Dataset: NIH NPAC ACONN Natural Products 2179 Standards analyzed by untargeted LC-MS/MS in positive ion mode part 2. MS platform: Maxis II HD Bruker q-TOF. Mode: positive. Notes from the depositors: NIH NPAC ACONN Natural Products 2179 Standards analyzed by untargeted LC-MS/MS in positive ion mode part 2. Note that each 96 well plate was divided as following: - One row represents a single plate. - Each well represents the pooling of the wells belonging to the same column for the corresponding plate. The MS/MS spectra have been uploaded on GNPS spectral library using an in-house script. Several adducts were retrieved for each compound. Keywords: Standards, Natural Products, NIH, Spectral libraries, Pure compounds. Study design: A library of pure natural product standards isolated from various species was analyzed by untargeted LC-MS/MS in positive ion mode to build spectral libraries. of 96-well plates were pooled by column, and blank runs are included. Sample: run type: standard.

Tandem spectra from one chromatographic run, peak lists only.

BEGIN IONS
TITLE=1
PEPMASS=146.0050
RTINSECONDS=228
77.9872 327
79.0214 277
86.0010 482
86.9912 622
87.9915 452
90.9467 879
94.9940 379
95.0109 907
95.9963 340
99.0048 235
104.0159 999
106.9786 225
107.9894 236
116.0051 241
118.8994 230
124.9918 301
125.0089 232
134.9202 667
END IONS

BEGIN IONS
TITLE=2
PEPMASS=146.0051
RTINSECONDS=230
70.9460 137
72.9363 132
77.9881 498
86.0029 483
86.9842 633
87.9082 186
90.9482 483
95.0080 999
95.9995 409
104.0139 448
105.9336 216
108.0094 210
113.0160 160
116.0057 444
119.0040 224
121.9301 216
134.9173 547
142.9464 149
END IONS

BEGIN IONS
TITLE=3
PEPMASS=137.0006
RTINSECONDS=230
76.9979 125
77.9220 56
77.9692 39
77.9871 238
86.9931 287
95.0085 999
95.0609 41
95.9984 721
97.0016 93
97.9968 33
101.9964 45
104.0134 417
105.0063 55
107.0006 50
110.1213 33
116.0046 119
124.9955 35
125.0106 38
END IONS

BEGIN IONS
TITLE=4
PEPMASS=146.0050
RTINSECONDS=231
69.9808 168
70.9545 178
71.9551 123
77.9909 170
78.9917 140
83.0459 112
85.9974 152
86.9920 415
88.9714 141
95.0092 999
95.9729 151
95.9979 778
104.0152 509
106.9767 122
116.9956 109
117.9020 132
124.9370 102
125.0064 243
END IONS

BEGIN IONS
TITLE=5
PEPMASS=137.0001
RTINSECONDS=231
76.9955 56
77.9882 162
78.0106 72
82.9450 73
86.0030 605
86.9925 495
87.9916 72
95.0090 859
95.9076 49
95.9986 999
97.0061 71
99.0036 39
99.9999 49
104.0144 340
106.9927 50
116.0061 163
116.9917 53
125.0082 40
END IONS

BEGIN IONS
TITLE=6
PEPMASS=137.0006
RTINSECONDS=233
74.0140 68
76.9959 110
77.9875 242
86.0016 257
86.9922 609
87.1076 42
88.9715 18
95.0085 999
95.9074 69
95.9974 711
96.0897 37
100.9836 47
102.9513 38
104.0138 440
116.0047 135
125.0138 81
END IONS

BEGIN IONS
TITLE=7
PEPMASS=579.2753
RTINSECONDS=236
115.0374 22
121.0234 18
207.0608 14
212.9834 30
249.0064 39
289.0554 15
306.3006 17
341.0610 80
342.0477 17
342.2214 14
353.2663 999
354.2560 76
354.2784 76
396.2987 14
438.1680 26
503.1396 16
553.9296 17
561.2704 25
END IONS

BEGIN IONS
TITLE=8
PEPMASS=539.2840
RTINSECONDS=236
70.0371 183
97.0278 191
109.0302 559
111.0433 653
127.0409 330
132.9951 293
134.9555 146
145.0990 172
159.0761 172
172.9908 263
239.2361 999
257.2495 183
281.1862 220
313.2750 421
357.3004 160
364.2588 202
385.0995 166
472.2434 146
END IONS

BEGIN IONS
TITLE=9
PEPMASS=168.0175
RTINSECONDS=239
70.0017 77
84.9588 64
91.9847 103
95.0067 64
95.0202 81
97.0092 75
100.0008 600
101.0061 111
101.9969 569
102.9695 200
103.9971 65
108.0175 999
109.0050 291
109.9981 134
110.0094 144
111.0008 116
138.0180 384
152.0009 167
END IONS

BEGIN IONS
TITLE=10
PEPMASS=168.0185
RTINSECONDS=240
69.9941 80
72.9369 81
78.0161 117
92.9856 106
100.0003 999
100.9901 184
101.0057 354
101.9979 564
102.9689 156
102.9978 120
108.0168 633
109.0052 292
110.0098 306
111.0029 109
138.0172 283
138.9927 308
155.0237 101
158.9457 133
END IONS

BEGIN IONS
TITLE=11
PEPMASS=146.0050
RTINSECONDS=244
70.9589 114
77.9799 126
80.0118 143
86.0006 365
86.9894 235
88.9632 169
88.9823 124
95.0077 655
95.9955 367
96.9955 182
100.9416 154
104.0139 999
108.9654 113
109.9577 118
116.0053 324
116.9123 95
122.9650 111
125.0092 126
END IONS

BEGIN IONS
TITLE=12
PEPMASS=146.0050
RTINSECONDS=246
72.9344 162
77.9894 370
86.0031 287
86.9934 258
90.0424 150
90.9445 441
91.9485 281
93.9553 164
95.0121 810
95.9995 368
104.0126 177
107.9598 325
108.9559 999
108.9899 314
116.9122 239
124.9895 281
137.9275 206
END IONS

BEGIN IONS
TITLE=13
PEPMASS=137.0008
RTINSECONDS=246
77.9866 467
78.0112 87
78.9947 118
79.0242 137
86.9906 442
87.9960 86
89.0024 39
94.9925 98
95.0089 534
95.9994 999
97.0003 329
99.0055 221
102.9715 71
104.0141 524
106.9703 78
116.0046 90
116.9988 65
125.0128 146
END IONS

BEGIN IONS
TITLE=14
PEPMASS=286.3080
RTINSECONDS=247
102.9662 749
120.9189 999
134.9787 957
139.0041 930
170.0476 527
188.9273 444
271.0564 979
END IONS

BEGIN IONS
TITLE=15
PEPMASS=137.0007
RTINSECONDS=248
77.9831 86
86.0035 172
86.9912 947
87.9992 86
95.0093 999
95.9965 831
104.0132 472
108.0140 150
116.0074 244
125.0067 134
END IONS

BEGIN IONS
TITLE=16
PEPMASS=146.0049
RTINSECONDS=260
86.9927 233
87.9275 158
89.9114 82
90.9486 253
95.0088 999
103.0063 255
104.0156 573
108.0115 324
115.9775 141
128.9722 165
130.9329 118
134.9193 237
END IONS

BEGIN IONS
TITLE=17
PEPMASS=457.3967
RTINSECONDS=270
83.0863 28
85.0999 34
95.0823 41
110.0620 37
116.0721 28
118.0481 34
128.0694 186
146.0823 48
157.8777 22
163.1076 62
183.1748 108
226.2236 70
240.2309 999
241.2353 87
327.2722 48
328.2741 22
345.2709 121
457.4009 499
END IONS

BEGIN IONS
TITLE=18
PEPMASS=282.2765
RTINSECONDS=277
81.0688 230
83.0832 136
109.1014 280
111.0793 218
119.0573 178
123.1156 190
125.0970 170
148.9273 152
149.1356 239
153.9597 135
163.1507 387
212.1934 225
216.9124 155
241.2670 140
247.2077 211
247.2390 234
265.2543 226
282.2797 999
END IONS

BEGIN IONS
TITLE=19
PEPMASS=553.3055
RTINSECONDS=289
79.0196 63
175.0152 52
225.0410 93
251.0476 922
252.0497 105
299.0546 37
307.1086 516
308.1132 113
355.0741 73
363.1115 29
363.1745 999
364.1744 129
365.1708 32
419.2373 704
420.2388 138
475.1358 29
475.3008 363
476.3048 77
END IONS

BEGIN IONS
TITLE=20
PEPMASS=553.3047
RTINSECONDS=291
79.0198 46
91.0560 51
175.0158 36
223.0644 43
225.0429 42
250.9791 48
251.0463 988
252.0491 112
307.1105 467
308.1116 58
355.0771 30
363.1757 999
364.1807 156
419.2365 599
420.2427 133
475.2458 35
475.3002 244
476.3043 82
END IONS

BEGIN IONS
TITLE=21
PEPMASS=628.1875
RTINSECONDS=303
73.0458 215
91.0565 315
149.0462 117
167.0552 205
223.0640 511
225.0421 897
226.0447 164
267.0001 119
285.0091 408
297.0828 152
299.0614 922
300.0630 223
355.0706 999
356.0697 225
359.0275 178
371.1000 548
372.1044 146
429.0895 154
END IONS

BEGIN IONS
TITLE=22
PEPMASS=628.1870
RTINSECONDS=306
73.0454 218
91.0575 676
167.0549 325
223.0625 691
225.0408 830
281.0508 231
285.0113 595
299.0630 999
300.0533 423
301.0531 239
303.0111 273
355.0674 750
356.0760 345
371.1033 973
372.1060 256
373.0960 231
429.0923 229
445.1095 322
END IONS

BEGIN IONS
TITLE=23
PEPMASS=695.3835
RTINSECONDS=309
349.1808 560
351.2015 203
676.3795 188
677.3787 999
678.3887 387
END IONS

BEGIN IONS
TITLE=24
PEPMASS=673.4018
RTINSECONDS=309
165.0901 184
193.1225 431
217.1225 367
231.1406 173
267.1380 242
271.1686 197
281.1525 293
309.1845 837
310.1895 174
323.1995 999
324.2045 352
327.1964 679
369.2104 205
619.3804 217
637.3918 670
638.3964 215
655.4020 520
656.4050 203
END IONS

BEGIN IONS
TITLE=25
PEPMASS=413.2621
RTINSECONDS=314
107.0151 19
119.0862 61
151.1074 19
154.1451 15
173.1330 16
189.0129 35
196.2105 18
269.8990 19
282.0781 15
283.8804 18
301.1397 285
302.1447 27
302.8077 18
347.0598 13
354.0829 16
395.3073 22
397.9749 15
413.2665 999
END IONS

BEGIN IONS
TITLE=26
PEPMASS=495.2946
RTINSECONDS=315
71.0867 30
85.1011 65
226.8933 22
242.2839 34
270.3160 72
271.3244 21
336.8069 30
426.8037 36
495.3017 999
END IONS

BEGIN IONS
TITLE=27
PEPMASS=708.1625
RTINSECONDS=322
226.0518 13
228.0391 14
236.1430 10
285.0007 6
286.0131 9
287.0152 10
301.0556 6
303.0583 18
316.1853 6
342.2949 7
359.0685 10
360.0371 7
370.3714 6
371.1004 9
373.1019 6
517.3549 6
521.3273 7
708.1713 999
END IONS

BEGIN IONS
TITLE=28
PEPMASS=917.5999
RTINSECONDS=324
107.0487 237
149.0593 244
163.1116 999
164.1157 116
219.1743 405
415.1754 746
416.1797 110
471.2386 786
472.2396 166
527.3021 915
528.3021 239
563.2308 131
581.2393 276
619.2898 146
637.3032 262
675.3591 158
693.3633 248
731.4198 153
END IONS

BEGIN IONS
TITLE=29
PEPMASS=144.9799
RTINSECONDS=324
93.9531 80
98.9556 136
121.9660 999
122.0942 64
128.0517 58
131.9632 396
END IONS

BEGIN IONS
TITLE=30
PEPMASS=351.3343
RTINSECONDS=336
72.0432 41
99.0526 169
100.0515 60
113.0726 45
132.9830 50
135.9692 34
154.0495 44
163.0248 32
184.8862 32
228.9276 30
230.0198 36
237.1057 37
247.1967 47
280.2931 40
293.0598 34
307.1995 55
349.0138 38
351.3364 999
END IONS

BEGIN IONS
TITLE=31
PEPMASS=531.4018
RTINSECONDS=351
73.0237 185
85.0982 143
105.0001 999
106.9931 196
123.0813 145
130.1574 171
184.8873 229
226.9587 148
291.2004 191
338.1082 204
345.2066 571
350.8213 152
352.8181 164
361.2036 143
401.1882 232
446.8195 148
447.2954 159
453.5262 169
END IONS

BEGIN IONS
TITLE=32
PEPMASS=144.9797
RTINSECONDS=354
80.9371 101
98.9546 69
99.0124 94
103.9517 39
121.9657 999
122.9656 38
131.9616 189
END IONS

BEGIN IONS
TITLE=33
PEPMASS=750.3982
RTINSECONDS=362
147.1167 19
269.0935 23
331.1459 30
333.0669 28
387.2182 24
471.1563 28
487.1846 25
631.4301 14
637.2916 20
653.3219 17
693.3546 144
694.3638 56
695.3569 31
709.3853 999
710.3876 383
711.3859 306
712.3613 15
712.3894 16
END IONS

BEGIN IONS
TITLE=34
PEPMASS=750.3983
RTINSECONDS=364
147.1158 28
269.0976 22
271.0775 16
331.1486 31
333.0683 34
335.0625 15
387.2065 29
471.1578 17
487.1834 18
489.1820 17
653.3210 24
693.3529 132
694.3548 53
695.3526 48
709.3843 999
710.3877 370
711.3846 302
712.3840 28
END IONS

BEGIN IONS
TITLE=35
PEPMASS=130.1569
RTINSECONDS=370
115.9665 308
116.9721 999
117.9683 377
118.9659 404
END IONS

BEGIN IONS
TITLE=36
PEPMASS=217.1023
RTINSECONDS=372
116.9741 526
125.8692 374
135.9268 999
140.9137 452
156.9101 269
158.9280 295
173.1055 752
END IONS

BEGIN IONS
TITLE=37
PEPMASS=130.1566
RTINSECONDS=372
116.9562 123
118.9687 134
130.1583 999
END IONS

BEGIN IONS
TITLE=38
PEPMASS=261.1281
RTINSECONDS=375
80.0256 61
92.9474 114
122.9188 53
125.9464 70
133.9724 154
135.0055 58
146.0703 72
147.0809 52
152.9823 174
154.9488 333
160.0534 69
160.0871 65
162.9334 49
170.9943 230
180.9993 57
194.0064 57
210.8853 81
261.1297 999
END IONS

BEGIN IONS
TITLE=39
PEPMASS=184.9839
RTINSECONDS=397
92.9495 58
93.9476 55
94.9663 79
98.9614 76
115.9875 57
116.9502 51
116.9724 999
118.9663 57
120.9436 117
126.9689 439
127.9773 85
135.9895 50
143.9623 168
153.9588 149
154.9325 46
156.9403 54
161.9682 41
166.9422 52
END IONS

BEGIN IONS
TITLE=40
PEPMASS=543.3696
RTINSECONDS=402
108.9251 77
136.9444 87
152.9516 101
154.9897 82
180.9474 999
182.9445 330
194.9462 72
208.9818 81
216.9840 130
218.9998 82
220.9893 96
222.9898 90
231.0015 110
329.1073 109
331.1112 156
421.1649 125
509.1674 89
510.1693 85
END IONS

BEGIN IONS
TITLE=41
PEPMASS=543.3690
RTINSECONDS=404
134.9426 254
148.9565 176
152.9552 148
158.9812 138
164.9527 109
180.9483 999
182.9418 235
216.9828 161
219.0033 114
220.9943 160
230.9984 155
234.9600 117
236.9571 107
245.0134 138
329.1086 392
331.1181 198
403.1483 203
509.1589 221
END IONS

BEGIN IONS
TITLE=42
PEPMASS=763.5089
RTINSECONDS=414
101.0703 999
102.0716 94
102.1273 461
103.1298 33
236.9934 12
464.3481 13
490.8372 14
664.3176 10
685.4351 616
686.4428 200
687.4417 44
763.5007 17
END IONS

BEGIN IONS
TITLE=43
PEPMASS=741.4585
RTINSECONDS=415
147.1123 49
251.0450 71
327.0737 203
383.1378 311
384.1375 58
439.1977 515
440.2063 59
495.2619 711
496.2661 249
551.3250 409
552.3246 119
607.3876 633
608.3903 186
609.3892 40
663.3654 42
663.4494 999
664.4539 342
665.4651 55
END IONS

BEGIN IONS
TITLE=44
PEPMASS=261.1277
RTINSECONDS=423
129.0703 65
131.0807 51
142.9472 101
152.9845 89
154.9442 179
156.9592 60
158.9413 66
168.9238 51
170.9935 185
172.9562 62
182.9436 81
194.0074 174
206.1038 54
210.8896 56
228.8950 104
238.8819 54
245.1489 52
261.1284 999
END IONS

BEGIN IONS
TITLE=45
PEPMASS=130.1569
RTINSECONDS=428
74.0980 140
130.1585 999
END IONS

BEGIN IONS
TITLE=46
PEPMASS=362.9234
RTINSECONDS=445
90.9756 999
134.9999 61
139.0456 86
139.9027 92
152.9515 108
153.0510 65
158.9612 788
159.0085 75
162.0567 70
182.9608 91
197.0576 71
226.9503 329
252.9382 62
274.8681 74
297.0199 66
298.8772 220
300.8793 75
309.9757 83
END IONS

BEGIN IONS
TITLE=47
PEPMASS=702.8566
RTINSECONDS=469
90.9764 415
108.9873 11
158.9641 513
159.9720 11
226.9521 999
227.9576 22
294.9387 77
362.9280 341
363.9323 32
430.9164 276
431.9128 14
498.9015 59
566.8807 13
634.8862 13
END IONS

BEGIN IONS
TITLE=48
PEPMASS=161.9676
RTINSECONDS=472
71.9513 146
73.9343 112
84.9601 999
95.0479 141
96.9368 77
98.9388 109
116.9711 337
118.9793 87
120.9524 85
122.9502 86
125.9645 87
126.9677 86
132.9379 83
132.9618 80
133.9760 128
137.9644 102
148.9680 112
152.9899 137
END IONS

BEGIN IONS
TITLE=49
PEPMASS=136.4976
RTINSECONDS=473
72.9321 59
76.9986 72
77.9864 316
78.0140 34
86.0026 259
86.9213 40
86.9922 803
87.9262 33
87.9968 42
90.9470 47
95.0092 999
95.9983 874
97.0065 32
102.9484 37
104.0143 404
108.0101 55
116.0026 59
116.9708 34
END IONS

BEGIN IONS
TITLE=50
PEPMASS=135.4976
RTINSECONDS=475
71.9301 89
72.9347 515
73.9525 111
76.9982 293
77.9866 193
79.0181 86
80.0115 155
86.0022 310
86.9915 999
90.9488 562
95.0094 838
95.9979 319
100.9422 77
102.9397 76
104.0135 626
108.9571 183
116.9046 79
126.9689 99
END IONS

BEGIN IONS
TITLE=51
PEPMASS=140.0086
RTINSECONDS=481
76.9996 132
78.9940 363
88.9936 136
92.9739 100
95.9974 180
97.0047 999
99.0043 622
101.9943 421
106.9917 140
107.0115 124
109.9841 111
110.0075 105
116.9750 153
117.0122 300
120.9820 101
124.9654 334
124.9988 102
125.9754 458
END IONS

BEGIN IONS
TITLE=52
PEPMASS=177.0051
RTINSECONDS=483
76.9968 57
77.9952 23
86.0029 349
86.9992 140
87.9969 65
95.0087 999
96.0059 302
97.0042 77
104.0134 466
105.0118 127
108.9949 51
116.0058 255
117.0034 144
118.0005 82
125.0087 64
126.0095 63
146.0046 44
147.0057 79
END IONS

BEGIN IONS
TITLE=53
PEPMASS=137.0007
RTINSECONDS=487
77.9865 279
78.0115 51
86.0027 553
86.9925 999
87.0970 49
87.9282 139
90.9458 85
94.8964 59
95.0089 739
95.9652 59
95.9984 911
97.0050 80
99.0042 95
104.0133 755
107.0005 73
116.0070 83
120.9619 49
125.0112 165
END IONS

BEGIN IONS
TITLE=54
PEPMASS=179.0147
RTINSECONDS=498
90.9355 54
96.0066 62
97.0076 138
101.0023 542
110.0074 172
119.0020 71
120.9431 59
124.9637 62
134.9563 193
137.9416 48
140.0102 555
141.0045 48
142.9751 414
143.9832 93
148.0059 67
150.9478 42
159.0063 999
174.9866 159
END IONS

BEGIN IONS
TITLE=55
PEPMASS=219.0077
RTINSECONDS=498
97.0072 89
99.0027 189
110.9857 59
122.9853 102
125.9729 125
128.0224 58
134.9596 99
140.9951 209
141.9862 59
143.9275 164
143.9831 630
144.9716 81
152.9642 95
153.9248 128
158.9528 93
159.0055 999
168.9627 70
219.0102 327
END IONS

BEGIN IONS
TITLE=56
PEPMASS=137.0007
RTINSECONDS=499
73.9806 77
77.9874 435
79.9908 108
81.0429 63
86.0011 121
86.9927 843
87.9264 68
88.9663 65
95.0080 966
95.9754 74
95.9979 999
99.0063 93
104.0135 697
105.0122 87
106.9940 94
116.0065 123
118.9473 78
120.9615 71
END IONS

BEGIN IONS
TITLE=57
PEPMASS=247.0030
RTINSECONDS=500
90.9020 53
97.0071 53
99.0012 54
108.9131 70
109.9755 76
125.0003 118
126.9230 65
140.9954 161
143.0127 440
143.9818 380
153.8932 186
159.0066 999
168.9161 169
168.9891 254
171.9052 176
173.9054 74
186.9283 360
187.0012 687
END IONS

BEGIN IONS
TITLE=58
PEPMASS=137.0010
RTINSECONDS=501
77.0002 78
77.9897 354
81.0174 92
86.0055 180
86.9932 955
87.0545 106
95.0083 999
95.1269 76
95.9996 949
97.0035 239
104.0147 565
105.0020 83
113.0175 75
115.9615 88
116.0032 263
118.9907 81
125.0102 145
134.9405 93
END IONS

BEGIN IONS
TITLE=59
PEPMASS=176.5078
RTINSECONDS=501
76.9979 40
77.9873 20
86.0030 320
86.9934 111
87.9957 16
95.0088 999
96.0004 150
104.0137 536
105.0119 33
106.9990 46
108.9947 16
116.0053 356
117.0036 23
118.0007 25
125.0109 127
137.0022 16
146.0069 151
147.0076 24
END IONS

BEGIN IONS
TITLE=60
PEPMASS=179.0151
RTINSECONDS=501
79.0218 50
97.0084 46
98.0092 43
98.9999 66
101.0016 231
107.0076 49
119.9301 56
124.9655 38
131.9956 73
134.9215 43
134.9544 87
138.9612 35
140.0109 502
140.9963 52
142.9762 501
143.9819 40
156.9742 71
159.0073 999
END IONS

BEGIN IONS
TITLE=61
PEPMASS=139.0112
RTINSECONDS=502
78.9956 182
79.0261 115
81.0160 30
86.9870 29
87.9916 40
88.9899 54
89.0056 42
95.0069 31
95.9993 37
97.0075 999
104.9547 27
109.0121 99
115.0160 39
117.0147 28
118.0201 68
120.9906 82
122.9392 28
122.9670 118
END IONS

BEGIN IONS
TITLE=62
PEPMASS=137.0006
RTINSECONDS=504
71.0062 82
76.9991 86
77.9881 235
78.0131 72
78.9897 73
86.0018 543
86.9937 820
87.9988 96
95.0087 999
95.9982 680
97.0024 247
99.0073 142
104.0124 365
106.0077 62
108.0107 114
116.0049 195
118.0168 84
125.0099 120
END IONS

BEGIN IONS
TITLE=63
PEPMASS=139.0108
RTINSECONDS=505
78.9963 164
79.0212 40
82.8946 40
88.9644 74
88.9899 103
90.9781 21
90.9984 44
96.0056 42
97.0063 999
104.9587 77
105.9747 25
108.9905 79
109.0093 101
118.0152 57
120.9899 21
123.9732 42
125.0063 22
127.9792 42
END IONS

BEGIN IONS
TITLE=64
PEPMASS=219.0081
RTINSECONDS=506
72.9351 62
78.9630 32
97.0080 61
108.9960 73
119.9334 39
120.0272 30
125.9756 115
134.9569 51
140.9976 227
143.9263 75
143.9821 194
145.9758 34
152.9645 42
157.0080 57
158.9691 86
159.0057 999
160.0033 32
201.0035 40
END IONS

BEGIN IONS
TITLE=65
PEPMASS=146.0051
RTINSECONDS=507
72.9366 380
76.9960 174
86.0018 275
86.9925 984
88.9682 705
90.9455 679
95.0090 573
95.9980 651
100.9434 175
104.0151 668
107.9552 185
107.9794 222
116.9081 368
116.9809 339
119.9268 169
124.9891 279
134.9194 999
136.9147 363
END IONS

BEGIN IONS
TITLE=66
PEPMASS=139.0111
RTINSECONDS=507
71.9769 76
77.9877 55
78.9969 458
79.0202 94
88.9956 58
97.0062 999
99.9903 54
106.9752 41
109.0132 49
109.9629 39
115.0202 74
120.9895 49
122.9414 82
122.9697 94
123.9767 77
125.9575 82
127.0100 78
134.9173 53
END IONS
